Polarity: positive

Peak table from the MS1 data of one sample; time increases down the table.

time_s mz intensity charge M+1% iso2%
931 554.566 3.5e1 - - -
931 115.968 3.3e1 - - -
931 138.987 2.6e1 - - -
931 676.655 2.5e1 - - -
931 600.558 2.1e1 - - -
931 114.019 1.8e1 - - -
931 542.570 1.8e1 - - -
931 480.442 1.4e1 - - -
931 466.431 1.4e1 - - -
931 928.273 9.1e0 - - -
932 510.502 3.8e1 - - -
932 567.567 2.6e1 - - -
932 572.524 2.5e1 - - -
932 661.647 2.0e1 - - -
932 527.522 1.6e1 - - -
932 273.173 1.2e1 - - -
932 113.964 1.0e1 - - -
932 618.599 3.0e1 - - -
932 665.656 1.5e1 - - -
933 507.279 4.1e1 - - -
933 534.508 3.9e1 - - -
933 638.647 2.8e1 - - -
933 165.998 2.6e1 - - -
933 505.250 1.2e1 - - -
933 140.999 5.5e1 - - -
933 620.619 4.6e1 - - -
933 520.496 2.7e1 - - -
933 525.526 2.3e1 - - -
933 516.463 1.3e1 - - -
933 471.250 1.0e1 - - -
934 602.573 3.4e1 - - -
934 553.562 3.3e1 - - -
934 581.578 2.7e1 - - -
934 574.545 3.2e1 - - -
934 542.555 2.0e1 - - -
934 528.557 1.4e1 - - -
934 504.461 1.1e1 - - -
935 672.638 2.4e1 - - -
935 651.668 1.8e1 - - -
935 631.607 1.3e1 - - -
935 149.034 1.2e1 - - -
935 538.546 5.3e1 - - -
935 660.648 3.9e1 - - -
935 145.958 2.8e1 - - -
935 546.503 2.6e1 - - -
935 563.543 2.2e1 - - -
935 600.552 2.2e1 - - -
935 571.510 1.0e1 - - -
936 634.639 4.2e1 - - -
936 588.568 3.0e1 - - -
936 652.663 2.5e1 - - -
936 103.960 2.4e1 - - -
936 622.620 4.0e1 - - -
936 616.594 4.0e1 - - -
936 245.889 3.7e1 - - -
936 526.548 3.4e1 - - -
936 512.518 2.9e1 - - -
936 496.492 2.6e1 - - -
937 566.569 6.0e1 - - -
937 564.550 5.6e1 - - -
937 548.523 4.7e1 - - -
937 577.546 2.6e1 - - -
937 595.598 2.4e1 - - -
937 484.498 2.1e1 - - -
937 575.543 2.0e1 - - -
937 140.967 1.1e1 - - -
937 568.583 4.2e1 - - -
937 624.642 3.3e1 - - -
937 644.611 3.1e1 - - -
937 165.997 1.9e1 - - -
937 661.641 1.4e1 - - -
937 545.494 1.2e1 - - -
937 530.466 9.1e0 - - -
938 610.627 3.5e1 - - -
938 927.256 1.8e1 - - -
938 561.511 1.6e1 - - -
938 618.603 4.1e1 - - -
938 715.193 2.0e1 - - -
938 286.917 1.4e1 - - -
938 570.491 1.4e1 - - -
939 576.557 5.8e1 - - -
939 623.643 2.6e1 - - -
939 182.195 1.5e1 - - -
939 478.452 1.0e1 - - -
939 538.538 5.8e1 1 51 -
939 604.588 5.2e1 - - -
939 582.600 4.2e1 - - -
939 656.614 2.3e1 - - -
939 145.965 2.1e1 - - -
939 494.473 2.0e1 - - -
939 568.473 9.5e0 - - -
940 602.575 3.4e1 - - -
940 607.601 2.9e1 - - -
940 688.676 2.6e1 - - -
940 520.498 2.5e1 - - -
940 625.677 1.3e1 - - -
940 157.092 1.0e1 - - -
940 644.625 3.0e1 - - -
940 589.558 3.0e1 - - -
940 102.131 2.4e1 - - -
940 429.407 1.6e1 - - -
940 273.180 1.6e1 - - -
940 507.476 1.3e1 - - -
941 622.630 5.1e1 - - -
941 563.537 2.6e1 - - -
941 690.690 2.4e1 - - -
941 613.545 1.5e1 - - -
941 540.558 5.2e1 - - -
941 141.989 5.2e1 - - -
941 551.536 2.5e1 - - -
941 102.095 1.1e1 - - -
942 578.571 5.4e1 - - -
942 562.541 4.7e1 - - -
942 524.520 4.5e1 - - -
942 115.972 2.9e1 - - -
942 570.602 1.9e1 - - -
942 686.656 1.9e1 - - -
942 665.671 1.7e1 - - -
942 493.467 1.0e1 - - -
942 554.578 5.1e1 - - -
942 602.564 3.3e1 - - -
942 241.891 1.1e1 - - -
943 604.579 4.8e1 - - -
943 624.640 4.1e1 - - -
943 630.599 2.6e1 - - -
943 700.662 2.2e1 - - -
943 105.960 9.1e0 - - -
943 536.522 5.5e1 - - -
943 763.449 5.4e1 1 68 -
943 582.589 4.5e1 - - -
943 526.536 3.7e1 - - -
943 648.656 3.1e1 - - -
943 688.690 2.8e1 - - -
943 649.659 2.3e1 - - -
943 772.501 1.1e1 - - -
944 550.539 5.9e1 - - -
944 620.618 4.6e1 - - -
944 141.001 4.5e1 - - -
944 648.643 4.5e1 - - -
944 522.511 3.5e1 - - -
944 497.505 1.4e1 - - -
944 590.573 5.6e1 - - -
944 576.547 5.2e1 - - -
944 660.633 3.3e1 - - -
944 609.635 2.8e1 - - -
944 569.589 2.4e1 - - -
944 728.691 1.3e1 - - -
944 730.725 1.2e1 - - -
944 456.466 1.2e1 - - -
944 693.709 9.1e0 - - -
945 548.523 3.8e1 - - -
945 245.888 2.6e1 - - -
945 635.640 2.6e1 - - -
945 506.469 2.2e1 - - -
945 704.700 1.9e1 - - -
945 611.636 1.6e1 - - -
945 706.707 1.4e1 - - -
945 223.997 3.9e1 - - -
945 617.582 2.2e1 - - -
945 702.696 2.0e1 - - -
945 671.615 1.3e1 - - -
945 516.465 1.0e1 - - -
946 564.549 6.1e1 - - -
946 650.652 4.1e1 - - -
946 638.647 4.1e1 - - -
946 596.604 3.9e1 - - -
946 602.569 3.9e1 - - -
946 647.616 3.4e1 - - -
946 649.643 3.0e1 - - -
946 523.511 2.8e1 - - -
946 537.523 2.1e1 - - -
946 115.971 1.8e1 - - -
946 524.526 5.0e1 - - -
946 568.584 4.7e1 - - -
946 634.627 4.4e1 - - -
946 607.441 3.0e1 - - -
946 560.527 2.7e1 - - -
946 644.617 2.6e1 - - -
946 512.527 2.4e1 - - -
946 413.277 2.3e1 - - -
946 182.196 2.2e1 - - -
946 927.238 1.7e1 - - -
946 393.227 1.7e1 - - -
946 352.206 1.6e1 - - -
947 243.889 5.7e1 - - -
947 510.501 4.9e1 - - -
947 646.637 3.6e1 - - -
947 565.562 3.3e1 - - -
947 619.602 3.1e1 - - -
947 658.625 2.7e1 - - -
947 273.171 1.6e1 - - -
947 495.157 1.3e1 - - -
947 740.694 9.1e0 - - -
947 579.291 9.1e0 - - -
947 579.567 3.0e1 - - -
947 141.966 2.7e1 - - -
947 546.494 2.1e1 - - -
947 391.295 2.0e1 - - -
948 605.583 3.0e1 - - -
948 407.339 2.4e1 - - -
